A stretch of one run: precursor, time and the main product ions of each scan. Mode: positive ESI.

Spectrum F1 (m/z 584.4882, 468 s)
mz,intensity
85.1042,11
87.0471,9
89.0633,58
95.0891,7
113.1386,9
127.1513,8
133.0905,100
134.0911,8
177.0576,7
177.1180,88
178.1211,13
197.2336,29
221.1431,13
267.1635,22
285.2856,13
329.3117,9
337.1084,11
371.2388,30
373.2408,11
501.3892,11
502.3990,11
523.3055,11
567.4593,32
568.4756,13
581.3847,23
581.4371,13
582.3909,23
584.4905,22

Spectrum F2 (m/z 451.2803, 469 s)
mz,intensity
89.0640,4
95.0904,2
121.1039,3
133.0883,4
163.1135,2
189.1727,2
205.1660,7
215.1492,4
229.1664,6
233.1631,6
239.1560,3
247.1785,2
377.2069,2
395.2136,8
425.3572,2
435.3306,3
448.3210,3
449.2578,3
449.2923,3
449.3188,4
451.2796,100

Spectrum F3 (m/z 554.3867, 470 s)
mz,intensity
89.0614,1
117.0945,1
131.0732,1
133.0904,2
175.1397,2
251.2040,1
313.1985,1
327.2074,1
389.2605,1
447.3223,1
493.3321,1
496.3008,1
505.3456,1
523.2717,1
537.4543,1
551.2228,1
551.2828,4
551.3777,3
551.8806,1
552.2804,2
552.3574,1
554.3875,100

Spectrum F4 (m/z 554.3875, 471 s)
mz,intensity
89.0637,1
117.0953,2
133.0899,2
157.1095,1
177.1162,1
307.1524,1
313.2085,1
327.2159,1
331.2191,1
347.1846,1
389.2649,1
447.3111,1
454.3578,1
523.2838,1
524.2914,1
551.2795,4
551.3815,2
551.8796,1
552.2899,2
552.3764,1
554.3874,100

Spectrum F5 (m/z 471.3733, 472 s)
mz,intensity
121.1020,2
135.1193,1
251.0544,3
261.1180,3
331.2316,2
363.1821,3
367.3102,2
383.3417,6
419.2480,1
425.3566,5
426.3624,2
453.3467,14
454.3535,7
455.3485,2
468.3241,2
469.2997,2
469.3479,5
471.3787,100

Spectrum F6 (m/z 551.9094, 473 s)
mz,intensity
89.0605,6
117.0950,27
133.0910,12
175.1399,12
233.1825,6
283.1820,5
313.2052,8
327.2121,5
331.2173,10
337.1151,6
389.2621,16
447.3070,6
487.3356,5
505.3463,12
523.2800,5
548.3982,5
548.8685,8
549.2634,6
549.3904,100
549.8595,5
550.3930,45

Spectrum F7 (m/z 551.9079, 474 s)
mz,intensity
89.0620,5
117.0938,8
133.0895,6
175.1398,10
233.1777,3
263.0847,3
313.2083,4
327.2018,4
331.2213,7
337.1143,3
371.2508,3
389.2628,7
390.2654,4
447.3012,7
448.3121,5
505.3525,3
509.3383,3
548.4176,3
549.3094,6
549.3907,100
550.3943,38

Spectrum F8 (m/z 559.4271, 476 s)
mz,intensity
87.0469,2
133.1021,2
211.0485,2
521.4355,2
525.3687,2
543.4079,2
555.8889,4
556.3972,6
557.3607,10
557.3893,11
557.4620,3
559.4302,100

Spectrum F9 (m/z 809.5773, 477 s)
mz,intensity
89.0626,1
117.0969,1
133.0906,1
177.1208,1
184.0781,2
201.1178,1
337.1128,2
353.2708,1
365.1470,1
449.3193,1
450.3141,1
466.3140,2
493.3282,1
495.2697,3
805.5305,1
806.5750,2
807.4164,1
807.5493,2
808.0464,1
809.5791,100

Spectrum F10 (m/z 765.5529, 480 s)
mz,intensity
133.0911,1
147.0774,1
177.1179,1
184.0769,2
185.0830,1
337.1129,2
357.2943,2
358.2873,1
449.3150,26
450.3171,9
451.2895,1
451.3204,1
761.5324,1
762.5030,1
762.5507,3
762.9883,1
763.4660,3
763.5151,3
765.5511,100

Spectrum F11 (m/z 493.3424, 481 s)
mz,intensity
133.0899,6
307.1228,4
363.1758,4
383.1436,5
439.2053,23
441.2260,6
449.3119,22
450.3183,9
491.3470,27
493.3383,100

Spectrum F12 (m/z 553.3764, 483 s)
mz,intensity
549.3887,6
550.3929,100
551.3333,15
551.3886,20
553.3762,74

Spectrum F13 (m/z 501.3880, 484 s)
mz,intensity
321.2182,1
337.2129,1
339.2293,4
340.2338,1
357.2414,1
498.2876,1
499.2905,1
499.3772,2
501.3877,100

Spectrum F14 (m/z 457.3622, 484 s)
mz,intensity
121.1048,1
123.0844,1
149.1377,1
175.1544,1
187.1534,1
189.1704,1
193.1634,1
325.2203,1
357.2427,1
421.3582,6
422.3578,2
437.3488,2
438.3502,1
439.3621,1
440.3731,1
455.3628,16
457.3609,100

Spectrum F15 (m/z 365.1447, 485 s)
mz,intensity
243.1086,9
319.1930,4
337.2129,28
338.2171,5
363.2277,4
365.1444,100

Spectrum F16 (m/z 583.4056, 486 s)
mz,intensity
89.0619,1
117.0947,2
133.0892,1
175.1386,1
233.1805,1
267.1636,1
313.2072,1
389.2610,1
447.3022,1
505.3459,1
563.3891,1
580.3965,1
580.9001,1
581.3010,1
581.3563,1
581.3987,1
583.4059,100

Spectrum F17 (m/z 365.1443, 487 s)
mz,intensity
105.0359,4
243.1056,4
319.2017,4
337.2133,22
365.1442,100

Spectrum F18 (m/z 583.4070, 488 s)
mz,intensity
117.0940,1
175.1378,1
233.1788,1
313.2007,1
389.2591,1
447.3013,1
505.3444,1
563.3860,1
580.3971,2
580.8913,1
581.3970,2
583.4061,100

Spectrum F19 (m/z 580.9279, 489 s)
mz,intensity
117.0946,83
157.1059,36
175.1371,59
180.9938,70
233.1824,25
235.0066,31
244.9921,25
255.1651,20
263.0012,100
267.1622,35
313.2054,32
323.0849,19
331.2142,31
389.2628,47
429.2854,25
447.2970,35
505.3424,42
506.3522,20
563.3871,39
577.3929,23
578.3785,28
579.3371,21
579.3896,40
579.4264,34

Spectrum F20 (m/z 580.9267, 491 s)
mz,intensity
117.0932,5
145.0100,2
152.9992,7
162.9828,7
175.1382,4
180.9946,50
191.0122,4
199.0063,11
207.0134,4
216.9959,12
219.0114,8
233.1798,2
235.0070,41
237.0569,12
244.9917,22
263.0017,100
264.0035,10
275.0753,6
281.0109,2
291.0725,5
293.1240,2
319.0639,17
337.0790,3
365.1421,2
371.2520,2
375.1279,4
389.2577,3
393.1359,2
447.3050,5
449.2053,7
505.3405,4
563.3846,4
578.3880,2
579.3851,3

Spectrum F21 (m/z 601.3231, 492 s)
mz,intensity
159.0222,2
177.0334,3
179.0726,14
180.0761,1
197.0824,1
213.0344,2
215.0513,1
241.0302,1
259.0396,17
260.0439,2
315.1038,42
316.1075,5
369.1137,2
371.1300,1
397.1121,1
415.1241,1
425.1787,1
427.1961,2
443.1908,4
444.1973,1
445.2050,2
453.1774,1
471.1851,10
472.1894,2
489.1952,1
499.2541,11
500.2566,3
501.2676,5
502.2739,1
527.2490,18
528.2522,4
545.2606,18
546.2641,5
547.2644,1
599.4325,2
601.3231,100

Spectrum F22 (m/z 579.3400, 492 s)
mz,intensity
101.0256,1
117.0935,1
145.0091,3
152.9990,8
162.9830,8
175.1379,1
180.9944,51
181.9994,2
188.9966,2
191.0165,3
199.0059,9
207.0120,1
216.9944,8
219.0108,6
235.0064,35
237.0584,10
244.9898,17
245.9929,1
263.0014,100
264.0056,10
275.0750,2
281.0135,4
291.0676,4
293.1224,5
319.0650,13
320.0703,3
337.0781,2
338.0800,1
347.1300,2
375.1274,6
389.2602,2
393.1378,5
449.2027,8
563.3889,1
576.3962,2
577.4124,4

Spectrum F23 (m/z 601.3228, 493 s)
mz,intensity
159.0226,2
177.0337,3
179.0723,13
180.0759,2
197.0833,1
213.0350,1
215.0502,2
241.0283,1
259.0403,17
260.0443,2
287.1097,1
315.1040,44
316.1076,7
333.1143,1
369.1154,2
371.1317,1
397.1068,1
415.1236,1
425.1785,1
427.1974,2
443.1895,5
444.1957,1
445.2043,2
471.1854,11
472.1878,3
489.1937,1
499.2528,13
500.2553,3
501.2695,5
502.2723,1
527.2493,17
528.2533,5
545.2595,18
546.2632,5
547.2637,1
601.3228,100

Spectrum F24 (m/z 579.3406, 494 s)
mz,intensity
134.9881,2
145.0078,2
152.9999,6
162.9834,9
180.9938,50
181.9980,3
188.9993,3
191.0170,2
199.0050,8
216.9947,7
219.0119,9
235.0052,36
236.0082,3
237.0099,1
237.0594,9
244.9908,21
263.0012,100
264.0055,9
265.0064,2
267.1611,1
275.0757,4
281.0121,4
291.0701,4
293.1223,3
319.0653,14
320.0688,2
337.0752,3
347.1332,2
375.1284,6
393.1397,4
394.1455,1
449.2043,7
450.2030,2
576.3909,3
577.3561,2
577.4078,3

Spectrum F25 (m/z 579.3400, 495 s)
mz,intensity
101.0253,2
115.0783,2
134.9875,2
145.0094,2
152.9988,7
162.9824,10
180.9943,52
181.9964,2
188.9989,2
191.0165,3
199.0046,8
207.0094,2
216.9947,9
219.0099,9
235.0060,38
236.0113,4
237.0585,10
244.9909,21
245.9940,3
263.0016,100
264.0063,9
275.0749,2
281.0138,5
291.0688,5
293.1223,4
319.0647,15
337.0785,3
337.1081,2
347.1313,2
375.1310,3
393.1378,5
449.2029,7
505.2625,2
576.3981,3
576.8940,2
577.4114,5

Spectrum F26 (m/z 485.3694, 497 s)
mz,intensity
360.8621,2
482.2833,2
482.3319,1
482.5629,2
483.3739,5
485.3680,100

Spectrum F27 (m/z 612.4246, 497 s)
mz,intensity
99.0853,1
117.0942,2
175.1362,2
255.1629,1
267.1616,1
269.1399,1
315.1045,1
317.1786,2
318.1861,1
389.2560,1
429.2799,1
447.2979,1
505.3438,1
545.3770,1
597.4584,1
603.4205,1
609.3362,2
609.4205,4
609.8616,1
609.9186,2
610.3548,1
610.4251,1
612.4254,100

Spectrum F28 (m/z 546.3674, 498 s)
mz,intensity
97.1045,3
101.0609,4
233.0842,5
261.1154,4
279.1232,4
337.1114,40
338.1212,6
503.3227,4
543.3822,11
544.3989,7
546.3664,100

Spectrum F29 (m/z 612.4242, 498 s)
mz,intensity
59.0530,1
117.0924,2
157.1085,1
175.1373,1
233.1758,1
267.1601,1
269.1436,1
313.2043,1
315.1014,1
317.1788,1
389.2526,1
447.2989,1
505.3398,1
561.2678,1
597.4663,1
609.3379,2
609.4172,2
609.9181,1
610.3483,1
610.4229,1
612.4247,100

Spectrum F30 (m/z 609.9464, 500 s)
mz,intensity
117.0935,100
133.0897,17
157.1241,21
175.1369,49
233.1802,37
255.1650,31
267.1664,17
331.2070,27
371.2449,24
389.2568,43
447.3045,41
448.2968,17
505.3475,34
607.4211,44
607.4712,24
608.4154,38

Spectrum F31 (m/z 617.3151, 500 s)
mz,intensity
167.0716,8
177.0311,3
179.0718,12
259.0399,17
269.1412,23
270.1473,4
275.0320,7
315.1033,29
316.1068,4
317.1779,4
331.0984,8
333.1100,6
351.1501,6
389.1768,12
390.1803,4
393.9761,5
413.9842,4
415.9826,3
455.9914,4
475.9998,6
478.0005,10
487.1788,4
515.2468,7
540.0154,22
543.2466,9
544.2424,4
558.0218,10
561.2540,10
562.2557,5
613.4304,10
613.9281,43
614.4351,26
614.9302,3
615.4026,7
615.4680,28
617.3162,100

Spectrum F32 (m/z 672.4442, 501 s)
mz,intensity
87.0472,2
89.0615,4
133.0896,4
144.0795,3
166.0949,4
283.2707,17
284.2715,3
289.1756,3
333.1937,3
337.1181,2
669.4236,4
669.4680,7
669.5781,2
669.7976,3
670.4554,6
670.9426,3
672.4451,100

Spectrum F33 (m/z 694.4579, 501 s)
mz,intensity
89.0629,3
133.0892,3
144.0801,3
215.1294,2
282.2864,4
377.2321,2
678.5839,2
691.5063,52
692.3856,3
692.5087,27
692.9545,3
694.4587,100

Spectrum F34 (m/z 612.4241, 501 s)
mz,intensity
117.0932,1
175.1364,1
233.1806,1
269.1426,1
313.2010,1
315.1021,1
389.2597,1
447.3003,1
505.3507,1
563.3878,1
609.3439,1
609.4124,1
609.9136,1
610.3474,1
612.4244,100

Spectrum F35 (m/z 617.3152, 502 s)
mz,intensity
167.0721,4
179.0709,11
195.0685,3
259.0393,13
269.1424,22
275.0342,6
276.0379,3
315.1021,35
316.1086,4
317.1775,3
331.0986,3
331.9617,3
333.1145,7
351.1489,3
389.1763,18
393.9785,6
413.9828,5
455.9959,5
476.0002,5
477.9936,9
487.1789,3
515.2446,3
540.0151,31
543.2391,6
558.0224,10
561.2573,12
562.2596,4
612.9247,3
613.4344,11
613.9279,57
614.4350,25
614.8959,3
614.9387,5
615.3823,4
615.4651,20
617.3163,100

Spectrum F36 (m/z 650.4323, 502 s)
mz,intensity
89.0617,2
133.0896,2
144.0733,1
177.1157,1
195.1047,1
207.1059,1
250.1192,2
264.2725,3
281.1422,3
282.2850,1
333.1892,1
335.1862,1
337.0200,2
337.1115,100
338.1146,15
339.1153,2
519.2674,3
612.4304,3
612.9252,5
613.4303,4
613.9244,2
647.4787,35
647.9364,1
648.4344,16
648.4805,16
648.8426,1
650.4323,44

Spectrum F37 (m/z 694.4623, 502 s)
mz,intensity
89.0603,4
133.0870,7
166.0956,5
177.1199,4
282.2846,4
288.9272,3
337.1094,7
679.4424,4
690.9457,4
691.3374,4
691.5074,100
692.4290,8
692.5071,47
694.4600,94

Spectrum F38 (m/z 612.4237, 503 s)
mz,intensity
117.0940,2
175.1370,1
233.1799,1
313.2080,1
331.2175,1
389.2574,1
447.2966,1
505.3427,1
563.3853,1
609.3445,1
609.4188,1
610.3336,1
610.4254,1
612.4241,100

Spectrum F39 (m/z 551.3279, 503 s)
mz,intensity
321.1714,1
338.1170,1
395.2079,1
421.1941,1
449.2585,9
450.2634,2
451.2753,6
452.2783,1
477.2544,9
478.2629,3
493.2534,2
495.2650,5
547.8821,1
548.3657,2
549.3110,12
551.3282,100

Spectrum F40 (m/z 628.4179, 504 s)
mz,intensity
89.0602,6
117.0920,6
133.0895,6
134.0914,2
144.0794,5
166.0939,3
175.0920,3
283.2688,11
284.2731,3
311.0051,2
313.2059,3
337.1157,3
389.2563,3
447.3036,3
563.3849,4
625.0536,2
625.3176,3
625.3763,4
625.4287,6
626.3678,2
626.4236,5
628.4206,100

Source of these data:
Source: Homo sapiens
Acquired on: impact
Method: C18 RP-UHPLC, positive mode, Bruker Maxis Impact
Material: Urine
Title: SEED - Disease-associated microbial species, for disease diagnosis and preventionof Type I diabetes
